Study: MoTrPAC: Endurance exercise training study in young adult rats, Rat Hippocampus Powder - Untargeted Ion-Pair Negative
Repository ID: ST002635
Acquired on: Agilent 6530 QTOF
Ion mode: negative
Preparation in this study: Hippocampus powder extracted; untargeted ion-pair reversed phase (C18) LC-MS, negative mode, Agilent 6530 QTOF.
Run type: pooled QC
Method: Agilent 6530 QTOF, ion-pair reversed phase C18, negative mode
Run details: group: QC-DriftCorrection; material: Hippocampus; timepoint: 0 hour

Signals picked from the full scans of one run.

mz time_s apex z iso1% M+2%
1103.143 1006 1.8e3 - - -
933.531 1006 1.7e3 - - -
795.547 1006 1.4e3 1 71 -
636.336 1006 1.3e3 - - -
614.355 1007 4.1e3 1 34 -
551.358 1007 1.8e3 1 56 -
986.084 1007 1.2e3 - - -
960.086 1008 2.3e3 - - -
798.035 1008 1.5e3 - - -
816.572 1008 1.4e3 - - -
1020.490 1008 1.4e3 - - -
1091.131 1008 1.4e3 - - -
458.331 1008 1.2e3 - - -
975.159 1008 1.2e3 - - -
747.566 1009 1.2e3 - - -
891.534 1010 2.1e3 - - -
1108.131 1010 1.7e3 - - -
775.060 1010 1.3e3 - - -
1018.481 1010 1.3e3 - - -
676.825 1010 1.2e3 - - -
889.580 1011 1.6e3 - - -
920.102 1011 1.4e3 1 55 -
1185.192 1011 1.3e3 - - -
789.549 1011 1.2e3 - - -
915.530 1012 1.7e3 - - -
848.596 1012 1.6e3 - - -
946.070 1012 1.2e3 - - -
875.542 1012 1.2e3 - - -
1176.149 1012 1.2e3 - - -
1083.023 1013 1.6e3 2 123 -
835.533 1013 1.4e3 - - -
867.060 1013 1.3e3 - - -
1105.469 1013 1.2e3 - - -
793.538 1015 2.8e3 - - -
613.384 1015 1.5e3 - - -
838.051 1015 1.4e3 - - -
789.556 1015 1.2e3 - - -
640.369 1015 1.2e3 - - -
935.512 1016 1.8e3 - - -
1118.156 1016 1.4e3 - - -
